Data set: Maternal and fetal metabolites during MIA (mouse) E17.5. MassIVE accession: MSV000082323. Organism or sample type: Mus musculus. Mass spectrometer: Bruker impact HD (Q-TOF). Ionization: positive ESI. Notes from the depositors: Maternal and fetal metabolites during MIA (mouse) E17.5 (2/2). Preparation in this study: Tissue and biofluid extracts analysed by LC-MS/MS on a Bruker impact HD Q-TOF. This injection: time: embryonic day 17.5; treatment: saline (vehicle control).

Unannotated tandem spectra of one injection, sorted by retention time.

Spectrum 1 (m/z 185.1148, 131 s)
84.9611, 6 / 97.9697, 7 / 105.9355, 7 / 117.9812, 14 / 124.0858, 5 / 125.0654, 7 / 131.0285, 5 / 146.9606, 8 / 160.9737, 5 / 161.9722, 6 / 163.0516, 5 / 163.1135, 31 / 166.0838, 7 / 167.0654, 5 / 168.0165, 5 / 178.9880, 7 / 183.0057, 6 / 185.1170, 100

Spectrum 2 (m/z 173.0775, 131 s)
84.9581, 9 / 90.9028, 15 / 102.9750, 9 / 118.9427, 6 / 121.0927, 7 / 122.0191, 7 / 130.9654, 11 / 131.9970, 22 / 132.8884, 7 / 133.9301, 4 / 149.9395, 35 / 150.0159, 73 / 155.0229, 9 / 155.9728, 6 / 161.0523, 10 / 163.1139, 8 / 167.9555, 18 / 173.0788, 100

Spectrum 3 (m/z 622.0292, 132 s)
120.0796, 4 / 246.9255, 3 / 268.9261, 4 / 318.9991, 3 / 321.1313, 13 / 322.1367, 7 / 351.9601, 6 / 393.9693, 8 / 451.2195, 3 / 456.1239, 5 / 477.9865, 4 / 523.1102, 3 / 540.0011, 7 / 558.0136, 5 / 566.1124, 3 / 583.0858, 3 / 619.7497, 4 / 622.0282, 100

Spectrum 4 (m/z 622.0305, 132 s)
135.8494, 7 / 139.0823, 6 / 204.0832, 7 / 220.9432, 6 / 243.9419, 8 / 245.9355, 11 / 276.9826, 8 / 309.9684, 6 / 321.1301, 53 / 391.9953, 8 / 400.0803, 6 / 413.9742, 16 / 422.2736, 6 / 460.0855, 7 / 462.9820, 7 / 468.0595, 7 / 540.0162, 6 / 622.0288, 100

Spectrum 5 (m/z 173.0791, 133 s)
111.9781, 8 / 114.9994, 6 / 115.0262, 5 / 125.9902, 10 / 131.9263, 13 / 132.0027, 14 / 132.9985, 8 / 133.0649, 8 / 149.0651, 25 / 149.9303, 8 / 150.0134, 100 / 155.0524, 7 / 155.0854, 10 / 157.1055, 9 / 169.9485, 4 / 173.0803, 95

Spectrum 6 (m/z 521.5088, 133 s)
232.0331, 14 / 240.0232, 16 / 256.9830, 18 / 304.0580, 15 / 423.0265, 15 / 428.1510, 21 / 432.0113, 15 / 436.1892, 15 / 443.0342, 18 / 460.7636, 16 / 491.2634, 24 / 498.4890, 34 / 498.5458, 14 / 498.9789, 19 / 499.5025, 14 / 507.4518, 23 / 507.4975, 100 / 507.9961, 37

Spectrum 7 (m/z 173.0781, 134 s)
122.0134, 9 / 129.9836, 8 / 131.0489, 8 / 131.9288, 16 / 131.9734, 9 / 132.0031, 9 / 137.0598, 8 / 142.0319, 8 / 146.0287, 7 / 148.0153, 9 / 149.9427, 12 / 150.0130, 58 / 151.9361, 6 / 155.0094, 9 / 155.0721, 11 / 163.0261, 7 / 167.9492, 9 / 173.0787, 100

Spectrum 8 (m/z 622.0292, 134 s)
129.1027, 4 / 247.9268, 6 / 267.9366, 6 / 285.9531, 9 / 292.9250, 3 / 321.0276, 3 / 321.1298, 14 / 334.2308, 4 / 351.9584, 5 / 352.9604, 4 / 362.1574, 4 / 391.9706, 4 / 413.9730, 4 / 532.9961, 3 / 540.0355, 4 / 619.2944, 6 / 619.5195, 4 / 622.0287, 100

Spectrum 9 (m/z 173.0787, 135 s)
84.9587, 12 / 89.9387, 11 / 99.0023, 11 / 104.0080, 14 / 114.0910, 8 / 126.9255, 10 / 126.9675, 11 / 131.0909, 13 / 132.0039, 25 / 139.0773, 9 / 147.0034, 10 / 148.9761, 11 / 149.1019, 11 / 150.0121, 96 / 152.0462, 20 / 155.0005, 8 / 155.0344, 8 / 173.0806, 100

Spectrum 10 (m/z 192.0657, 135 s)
94.0622, 14 / 120.0405, 6 / 123.9995, 9 / 129.0464, 7 / 146.0626, 100 / 147.0687, 6 / 150.0556, 17 / 152.9305, 10 / 155.0343, 9 / 164.9488, 7 / 164.9829, 12 / 165.0714, 7 / 169.9535, 7 / 174.0537, 26 / 176.0201, 7 / 182.0972, 14 / 186.9948, 8 / 192.0631, 56

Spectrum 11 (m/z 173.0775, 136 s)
95.0843, 6 / 104.0057, 11 / 122.0239, 7 / 131.9288, 19 / 132.0063, 5 / 133.9238, 5 / 143.9976, 5 / 149.9190, 10 / 150.0164, 53 / 150.0485, 5 / 150.9070, 5 / 150.9714, 4 / 154.0753, 8 / 154.0955, 6 / 167.9700, 7 / 168.9537, 6 / 169.9512, 5 / 173.0800, 100

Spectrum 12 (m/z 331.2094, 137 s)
80.9462, 2 / 99.0459, 3 / 130.0871, 2 / 183.2104, 2 / 212.1079, 2 / 214.0861, 3 / 215.0751, 3 / 240.0988, 2 / 242.0283, 2 / 253.0538, 2 / 256.9951, 2 / 262.9455, 2 / 309.0147, 2 / 311.0812, 3 / 326.1999, 3 / 329.1586, 8 / 329.1922, 9 / 331.2101, 100

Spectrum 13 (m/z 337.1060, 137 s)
111.1128, 15 / 153.1056, 11 / 161.1051, 10 / 187.0783, 9 / 225.0122, 11 / 228.0689, 9 / 231.1734, 9 / 243.1080, 11 / 245.0430, 11 / 245.9895, 13 / 257.1267, 11 / 260.9919, 13 / 272.1239, 13 / 277.9954, 12 / 296.0671, 13 / 299.0823, 13 / 335.2330, 12 / 337.1032, 100

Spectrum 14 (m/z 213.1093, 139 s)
125.9906, 12 / 129.9277, 11 / 143.9974, 37 / 151.0475, 6 / 155.0222, 10 / 162.0081, 13 / 172.9578, 17 / 186.9714, 12 / 191.0685, 13 / 194.0820, 10 / 201.0743, 10 / 213.1110, 100

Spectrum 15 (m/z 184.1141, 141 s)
81.0695, 33 / 94.0373, 18 / 95.0113, 12 / 112.0073, 15 / 113.0263, 13 / 114.9658, 14 / 131.9742, 18 / 141.9586, 35 / 145.1049, 13 / 156.1372, 26 / 159.9704, 100 / 161.0983, 85 / 162.0928, 14 / 163.1175, 18 / 177.9833, 21 / 179.1097, 20 / 181.1186, 17 / 184.1139, 47

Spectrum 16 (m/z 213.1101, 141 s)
84.9561, 7 / 85.0279, 4 / 88.9013, 4 / 131.9288, 10 / 143.9973, 13 / 149.0626, 5 / 149.9404, 5 / 164.9847, 5 / 169.0874, 7 / 170.9469, 6 / 177.1669, 5 / 189.0927, 6 / 190.0829, 7 / 190.9654, 7 / 194.1314, 9 / 195.0877, 5 / 201.0546, 6 / 213.1110, 100

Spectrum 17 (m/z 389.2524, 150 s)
97.0652, 10 / 121.0301, 10 / 149.0208, 10 / 166.0492, 8 / 196.9751, 12 / 210.1119, 9 / 223.0241, 10 / 225.0965, 14 / 243.0305, 8 / 269.0652, 9 / 297.9593, 8 / 317.9368, 10 / 326.2660, 11 / 345.0387, 10 / 348.3055, 9 / 371.1158, 8 / 387.2338, 60 / 389.2487, 100

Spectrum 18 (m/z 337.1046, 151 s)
80.9490, 9 / 153.0318, 13 / 168.9845, 7 / 175.0773, 14 / 191.8016, 11 / 201.0940, 9 / 259.9996, 9 / 268.1585, 12 / 277.2166, 9 / 285.0067, 8 / 286.9667, 11 / 292.2171, 10 / 292.9728, 7 / 313.0246, 8 / 321.1780, 13 / 335.1686, 10 / 335.2231, 8 / 337.1022, 100

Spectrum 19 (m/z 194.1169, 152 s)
80.9898, 4 / 90.0612, 8 / 95.0864, 4 / 123.0209, 7 / 134.9988, 4 / 135.0419, 16 / 139.0580, 5 / 152.9722, 3 / 165.1146, 7 / 167.0276, 4 / 169.9639, 9 / 171.0154, 8 / 177.1100, 6 / 179.0128, 6 / 194.1156, 100

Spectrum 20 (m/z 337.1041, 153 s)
89.0494, 9 / 134.0865, 10 / 158.0128, 7 / 192.8353, 8 / 199.0182, 8 / 212.0212, 8 / 229.1181, 7 / 250.0399, 8 / 257.1425, 8 / 264.1465, 7 / 267.0372, 7 / 276.9804, 8 / 284.0024, 10 / 287.2004, 7 / 290.0850, 7 / 291.1584, 9 / 303.0543, 7 / 337.1044, 100

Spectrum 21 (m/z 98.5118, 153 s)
87.0050, 67 / 94.0088, 30 / 96.0093, 100

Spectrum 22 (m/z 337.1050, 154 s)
145.0179, 8 / 149.0037, 8 / 158.9433, 8 / 165.0084, 7 / 199.0493, 7 / 221.0485, 8 / 244.8850, 11 / 262.9305, 7 / 264.9606, 6 / 269.1043, 6 / 276.9740, 12 / 278.0580, 8 / 283.8908, 8 / 291.0204, 9 / 292.0044, 8 / 299.1631, 8 / 330.9091, 8 / 337.1062, 100

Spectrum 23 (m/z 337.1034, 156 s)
177.0087, 13 / 212.9508, 12 / 219.0266, 12 / 221.0418, 15 / 232.0731, 12 / 250.1705, 11 / 272.0251, 16 / 290.0320, 11 / 297.2766, 12 / 299.0618, 12 / 300.0231, 15 / 301.0487, 17 / 310.8837, 13 / 314.2060, 11 / 314.3923, 15 / 319.2818, 15 / 327.1310, 12 / 337.1032, 100

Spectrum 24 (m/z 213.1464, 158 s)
84.9562, 7 / 109.0999, 6 / 125.9824, 14 / 130.0844, 6 / 131.9312, 7 / 136.1304, 9 / 139.1096, 6 / 143.9946, 15 / 149.9393, 10 / 156.0901, 7 / 157.0086, 7 / 172.9546, 8 / 176.0049, 6 / 177.1689, 7 / 188.9746, 7 / 206.2381, 10 / 209.7783, 9 / 213.1456, 100

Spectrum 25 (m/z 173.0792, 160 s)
84.9607, 6 / 131.9309, 8 / 148.9731, 6 / 149.9412, 6 / 150.0132, 42 / 162.0742, 9 / 163.0781, 12 / 173.0781, 100

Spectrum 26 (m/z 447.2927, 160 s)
132.0679, 6 / 140.0712, 6 / 149.0222, 7 / 269.0251, 7 / 269.1115, 6 / 304.1833, 6 / 310.1189, 9 / 317.2005, 7 / 333.1014, 8 / 350.0149, 6 / 362.8803, 6 / 386.9819, 6 / 393.9360, 6 / 406.8954, 8 / 409.7997, 14 / 445.2470, 12 / 445.2871, 6 / 447.2917, 100

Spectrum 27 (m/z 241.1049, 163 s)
109.0660, 4 / 113.0979, 5 / 152.0003, 6 / 163.0591, 4 / 176.0339, 5 / 176.9551, 2 / 185.1113, 3 / 202.9168, 3 / 215.0230, 6 / 217.9177, 4 / 219.1446, 4 / 241.1038, 100

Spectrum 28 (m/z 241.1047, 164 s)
82.9454, 3 / 135.0792, 3 / 174.0562, 4 / 181.9046, 3 / 196.8961, 3 / 207.2227, 5 / 214.1820, 4 / 223.1632, 2 / 238.0273, 4 / 241.1039, 100

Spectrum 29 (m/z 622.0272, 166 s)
80.9484, 4 / 136.0923, 4 / 156.9780, 4 / 167.9148, 4 / 183.9536, 4 / 193.0262, 4 / 271.9759, 5 / 274.9308, 10 / 291.9421, 4 / 325.1393, 6 / 427.1761, 4 / 461.0605, 5 / 475.9839, 12 / 494.2351, 4 / 497.0656, 4 / 531.3901, 4 / 617.2365, 4 / 622.0336, 100

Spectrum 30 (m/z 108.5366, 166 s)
86.9740, 85 / 86.9983, 100 / 93.0200, 61 / 96.9946, 68

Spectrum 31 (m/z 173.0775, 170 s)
83.0191, 8 / 131.9287, 7 / 132.8925, 8 / 132.9380, 4 / 133.9283, 6 / 144.0002, 6 / 149.9382, 29 / 150.0135, 24 / 151.9797, 6 / 156.0303, 7 / 167.9602, 8 / 173.0782, 100

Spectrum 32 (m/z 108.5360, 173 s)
86.0075, 16 / 87.0041, 100 / 90.9039, 10 / 98.0148, 22 / 99.9447, 16

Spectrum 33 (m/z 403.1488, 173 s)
101.0681, 10 / 129.1219, 10 / 149.0631, 8 / 186.0416, 14 / 194.1149, 14 / 298.9588, 10 / 309.1192, 10 / 324.9785, 10 / 344.9464, 14 / 357.1558, 10 / 358.2036, 10 / 360.2541, 11 / 363.0295, 9 / 365.2669, 12 / 375.1610, 14 / 379.9947, 14 / 400.1320, 9 / 403.1526, 100

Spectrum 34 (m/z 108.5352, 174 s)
87.0047, 98 / 95.9882, 100 / 96.0036, 38 / 98.9281, 31

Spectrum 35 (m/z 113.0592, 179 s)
88.9539, 4 / 107.0049, 6 / 108.9552, 4 / 113.0592, 100

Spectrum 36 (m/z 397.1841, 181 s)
99.0795, 6 / 203.0349, 11 / 205.9774, 7 / 227.9892, 9 / 230.9346, 7 / 232.9874, 5 / 300.9673, 7 / 325.1030, 6 / 331.2243, 6 / 337.2086, 11 / 338.1056, 6 / 349.0373, 7 / 350.3953, 7 / 369.1877, 6 / 379.3139, 7 / 383.7200, 10 / 395.3710, 9 / 397.1797, 100

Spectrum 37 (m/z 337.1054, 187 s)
102.0549, 13 / 124.0408, 12 / 140.9865, 11 / 178.0944, 9 / 183.0219, 9 / 195.1385, 14 / 208.9991, 12 / 220.9855, 11 / 237.0167, 14 / 237.0520, 12 / 262.8947, 11 / 265.0587, 10 / 307.2018, 10 / 311.9753, 10 / 315.1816, 12 / 323.0056, 13 / 325.7478, 9 / 337.1010, 100

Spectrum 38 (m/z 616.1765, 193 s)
117.0883, 2 / 437.1982, 2 / 484.1279, 3 / 496.1313, 2 / 497.1462, 7 / 498.1027, 3 / 498.1549, 31 / 499.0701, 2 / 499.1548, 10 / 555.1602, 3 / 556.1550, 2 / 557.1640, 34 / 558.1665, 18 / 559.1686, 2 / 601.1439, 2 / 614.1818, 5 / 614.5818, 2 / 616.1766, 100

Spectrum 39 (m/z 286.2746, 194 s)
86.0597, 8 / 100.0777, 10 / 172.0043, 8 / 173.0148, 10 / 186.9681, 6 / 201.1635, 9 / 209.8694, 7 / 239.0216, 8 / 259.9395, 7 / 260.9836, 8 / 262.0544, 6 / 265.0698, 10 / 268.2603, 54 / 269.0515, 6 / 269.2104, 10 / 269.2693, 13 / 284.1334, 6 / 286.2711, 100

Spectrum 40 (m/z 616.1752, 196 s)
86.1004, 2 / 117.9992, 2 / 300.8816, 2 / 397.9970, 2 / 483.1197, 2 / 485.1516, 3 / 496.1455, 3 / 497.1457, 4 / 498.1492, 16 / 499.1584, 5 / 526.1475, 2 / 529.1255, 2 / 555.1794, 2 / 557.1659, 28 / 558.1614, 6 / 559.1708, 3 / 614.1772, 11 / 616.1777, 100

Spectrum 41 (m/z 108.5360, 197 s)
88.9524, 100 / 90.9036, 28 / 96.0074, 58

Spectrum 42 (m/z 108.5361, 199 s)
77.9988, 41 / 86.0069, 59 / 87.0043, 100 / 94.0131, 63

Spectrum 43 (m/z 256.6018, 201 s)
107.0858, 35 / 119.0882, 27 / 135.0787, 66 / 176.9878, 20 / 178.0562, 46 / 185.0127, 22 / 187.0708, 18 / 209.0250, 16 / 225.0216, 48 / 227.0893, 24 / 236.0855, 40 / 237.0419, 15 / 244.0770, 29 / 245.0618, 17 / 245.0925, 28 / 249.0234, 27 / 251.0567, 15 / 254.0971, 100

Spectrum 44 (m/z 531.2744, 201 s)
118.0854, 4 / 119.0854, 100 / 120.0878, 10 / 133.0646, 11 / 135.0806, 4 / 263.1270, 14 / 307.1176, 3 / 397.1966, 8 / 531.2764, 30

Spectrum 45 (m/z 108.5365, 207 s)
87.0043, 100 / 90.9060, 22 / 96.0082, 81 / 99.9498, 38 / 105.0230, 38

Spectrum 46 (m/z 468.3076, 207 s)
104.1050, 16 / 132.9923, 12 / 137.0017, 11 / 175.0326, 12 / 182.9059, 16 / 184.0734, 100 / 185.0711, 11 / 239.0341, 17 / 241.0665, 12 / 314.9626, 13 / 336.1591, 15 / 339.0471, 11 / 426.0275, 14 / 438.5035, 19 / 438.9961, 11 / 447.0486, 11 / 458.8773, 12 / 468.3024, 94

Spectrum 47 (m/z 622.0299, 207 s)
86.0944, 10 / 245.9405, 7 / 287.9466, 6 / 290.9356, 7 / 311.9421, 10 / 329.9638, 7 / 331.9543, 10 / 413.9750, 10 / 415.9666, 7 / 426.2968, 6 / 474.7649, 11 / 475.9878, 9 / 477.9817, 9 / 534.5469, 6 / 540.0095, 13 / 571.6752, 7 / 619.4240, 11 / 622.0248, 100

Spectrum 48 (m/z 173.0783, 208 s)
84.9065, 5 / 84.9465, 7 / 101.0580, 6 / 130.0447, 10 / 131.9316, 18 / 132.0028, 34 / 149.9404, 16 / 150.0118, 11 / 151.9400, 13 / 164.9451, 8 / 167.9513, 8 / 173.0797, 100

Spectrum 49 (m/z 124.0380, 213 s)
79.0175, 5 / 84.9542, 5 / 109.0188, 9 / 120.0024, 5 / 124.0386, 100

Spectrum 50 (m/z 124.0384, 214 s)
78.0316, 5 / 90.9476, 6 / 91.0267, 7 / 97.0296, 6 / 100.0273, 6 / 112.0438, 5 / 124.0375, 100

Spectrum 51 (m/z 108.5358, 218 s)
87.0022, 86 / 90.9456, 58 / 96.0081, 100 / 105.0018, 83

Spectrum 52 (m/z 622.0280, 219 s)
244.9198, 6 / 245.9381, 11 / 247.9228, 9 / 287.9517, 7 / 288.9385, 8 / 331.9499, 9 / 351.9518, 10 / 360.9078, 7 / 393.9337, 7 / 393.9625, 10 / 413.9712, 8 / 476.0015, 7 / 558.0186, 10 / 559.3572, 6 / 584.0328, 7 / 606.1773, 8 / 619.3951, 7 / 622.0333, 100

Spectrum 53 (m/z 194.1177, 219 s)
83.0208, 5 / 134.9608, 9 / 135.0451, 31 / 135.9250, 5 / 136.0470, 8 / 151.9529, 8 / 152.0326, 13 / 165.0585, 12 / 170.9868, 7 / 194.1142, 100

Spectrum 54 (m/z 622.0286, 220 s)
155.9548, 5 / 212.8914, 5 / 232.9205, 6 / 234.9849, 7 / 245.9392, 8 / 254.9342, 5 / 269.9384, 13 / 331.9563, 7 / 336.9729, 10 / 350.9473, 5 / 393.9128, 6 / 393.9670, 5 / 460.2508, 5 / 467.1028, 8 / 540.0172, 14 / 546.4112, 6 / 558.7160, 6 / 622.0270, 100

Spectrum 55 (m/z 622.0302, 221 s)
208.9531, 9 / 245.9382, 8 / 247.9345, 8 / 258.7361, 7 / 263.0334, 8 / 323.0707, 6 / 328.3022, 8 / 331.9539, 7 / 332.1901, 7 / 341.2206, 9 / 351.9557, 7 / 413.9786, 13 / 416.9055, 6 / 424.9814, 6 / 467.1488, 7 / 535.0475, 9 / 540.0021, 12 / 622.0263, 100

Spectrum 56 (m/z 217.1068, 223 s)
141.1303, 10 / 149.0267, 24 / 153.0177, 8 / 163.1180, 14 / 175.9531, 12 / 193.0024, 10 / 197.1003, 14 / 200.9798, 8 / 211.9845, 5 / 217.1067, 100

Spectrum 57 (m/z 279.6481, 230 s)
86.0939, 57 / 95.0869, 45 / 103.0340, 42 / 130.9999, 42 / 139.0313, 64 / 149.0138, 70 / 149.1338, 55 / 152.9624, 43 / 154.9445, 43 / 158.0445, 100 / 163.0730, 43 / 167.0469, 64 / 184.0694, 100 / 214.9445, 53 / 233.0778, 75 / 240.0951, 43 / 254.9862, 49 / 277.9055, 43

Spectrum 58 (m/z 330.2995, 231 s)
102.0535, 10 / 118.0843, 5 / 120.0668, 6 / 149.0553, 6 / 175.9083, 4 / 182.9913, 5 / 184.0731, 5 / 217.9957, 7 / 229.0018, 5 / 245.0434, 5 / 280.1499, 8 / 282.1477, 7 / 295.0699, 7 / 301.6703, 4 / 312.1499, 5 / 313.2925, 4 / 315.0500, 4 / 330.3003, 100

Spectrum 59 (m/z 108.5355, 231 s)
86.9908, 56 / 87.0044, 76 / 87.0457, 63 / 87.0874, 44 / 100.1296, 41 / 104.0176, 100

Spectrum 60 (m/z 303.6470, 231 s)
79.0549, 66 / 95.0861, 63 / 104.1058, 100 / 123.0455, 55 / 149.0130, 58 / 162.9494, 63 / 184.0712, 68 / 223.0612, 76 / 228.9821, 100 / 231.0497, 63 / 240.0733, 79 / 243.1456, 84 / 273.0038, 66 / 284.2822, 68 / 285.1356, 76 / 289.1522, 74 / 295.1431, 63 / 301.6723, 68

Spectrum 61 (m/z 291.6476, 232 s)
79.0542, 52 / 82.9419, 50 / 104.1044, 97 / 105.0718, 40 / 112.9916, 83 / 117.0712, 48 / 136.9322, 47 / 157.9827, 47 / 184.0645, 69 / 192.9560, 40 / 210.9658, 62 / 216.9779, 100 / 218.0392, 52 / 220.9743, 47 / 228.9761, 71 / 243.0061, 60 / 253.1019, 52 / 272.9986, 43

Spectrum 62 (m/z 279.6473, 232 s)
86.0962, 47 / 104.1047, 76 / 112.9894, 100 / 118.9203, 38 / 124.9996, 36 / 130.9949, 64 / 149.0181, 44 / 172.9730, 36 / 174.9955, 40 / 198.9595, 73 / 220.9647, 40 / 224.0634, 49 / 228.9764, 93 / 240.0977, 73 / 244.0234, 44 / 250.0690, 42 / 258.0092, 60 / 259.0280, 38

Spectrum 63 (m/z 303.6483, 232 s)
86.0984, 49 / 107.0683, 41 / 113.9911, 36 / 133.0376, 36 / 136.9288, 46 / 158.0383, 63 / 172.9536, 46 / 178.0505, 56 / 180.9532, 62 / 184.0723, 92 / 185.0797, 56 / 192.9561, 41 / 198.9764, 100 / 228.8926, 43 / 240.0979, 73 / 248.0298, 43 / 253.9081, 40 / 291.0084, 59

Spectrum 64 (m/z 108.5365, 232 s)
81.0692, 21 / 87.0039, 100 / 93.0592, 30 / 96.0103, 89 / 104.0162, 40

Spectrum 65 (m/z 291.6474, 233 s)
104.1049, 48 / 109.1039, 85 / 124.0399, 50 / 125.0029, 81 / 131.0061, 50 / 149.0143, 100 / 154.9387, 67 / 172.9587, 46 / 184.0703, 44 / 189.9545, 50 / 228.9848, 46 / 240.0077, 60 / 241.0007, 58 / 254.9765, 60 / 265.0169, 81 / 267.9205, 54 / 275.1861, 56 / 290.1320, 56

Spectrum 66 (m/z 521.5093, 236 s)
104.1091, 63 / 184.0772, 100 / 220.9043, 32 / 249.1369, 29 / 255.8898, 28 / 283.0060, 24 / 301.8071, 35 / 313.2776, 30 / 431.9490, 30 / 432.9066, 40 / 454.9842, 33 / 455.1883, 34 / 478.0070, 27 / 487.1529, 25 / 498.4987, 63 / 507.5042, 73 / 507.6134, 26 / 518.3163, 69

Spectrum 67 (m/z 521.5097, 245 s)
95.0094, 9 / 104.1097, 37 / 314.9289, 9 / 339.2846, 27 / 340.3049, 13 / 372.9418, 9 / 414.0089, 16 / 459.2534, 34 / 460.2525, 21 / 461.2320, 9 / 496.3299, 13 / 498.4990, 21 / 498.9714, 14 / 507.5044, 34 / 512.6133, 12 / 518.3163, 100 / 519.0290, 17 / 519.3253, 56

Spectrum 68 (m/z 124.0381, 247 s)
84.9608, 4 / 90.9423, 5 / 102.9678, 4 / 113.9625, 4 / 124.0391, 100

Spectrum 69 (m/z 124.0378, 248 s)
109.9475, 4 / 124.0387, 100

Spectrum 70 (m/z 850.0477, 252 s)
140.0690, 7 / 184.0771, 4 / 235.9754, 6 / 245.9359, 7 / 266.9257, 5 / 339.9386, 7 / 451.9550, 6 / 453.9466, 5 / 651.1059, 5 / 675.9875, 8 / 693.9880, 5 / 798.7481, 6 / 807.9362, 8 / 808.0027, 100 / 808.7398, 4 / 808.9382, 6 / 808.9975, 18 / 850.0421, 38

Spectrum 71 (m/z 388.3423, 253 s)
129.0906, 90 / 130.0942, 21 / 172.9417, 6 / 210.9006, 6 / 210.9837, 6 / 217.1094, 8 / 222.9786, 7 / 239.9542, 10 / 240.2408, 8 / 242.2919, 6 / 244.9914, 7 / 283.2677, 8 / 292.9852, 10 / 322.1751, 7 / 329.9418, 7 / 353.9676, 7 / 370.9002, 6 / 388.3403, 100

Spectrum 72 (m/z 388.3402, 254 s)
129.0906, 94 / 130.0929, 13 / 196.9938, 8 / 202.9948, 6 / 238.0242, 6 / 267.2553, 6 / 277.9897, 8 / 284.0156, 7 / 296.9714, 11 / 310.1080, 8 / 327.2731, 8 / 329.8328, 7 / 335.1170, 6 / 348.8652, 7 / 358.0749, 6 / 368.7840, 10 / 385.9485, 8 / 388.3418, 100

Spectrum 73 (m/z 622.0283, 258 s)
185.9488, 6 / 227.8621, 5 / 227.9606, 6 / 248.9276, 8 / 267.9414, 5 / 311.9547, 6 / 366.0968, 7 / 372.9493, 6 / 393.9662, 6 / 413.9739, 10 / 441.5115, 5 / 457.2491, 5 / 540.0016, 6 / 546.9135, 7 / 558.0064, 10 / 619.3674, 13 / 620.3787, 7 / 622.0239, 100

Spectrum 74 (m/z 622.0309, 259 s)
104.1088, 11 / 158.9940, 5 / 167.0515, 8 / 244.9361, 5 / 247.9348, 5 / 260.9407, 5 / 267.9388, 8 / 272.9366, 5 / 304.0279, 4 / 456.0069, 4 / 478.0191, 7 / 493.9987, 6 / 540.0123, 12 / 553.8127, 5 / 570.0486, 5 / 619.3832, 4 / 620.3621, 9 / 622.0287, 100
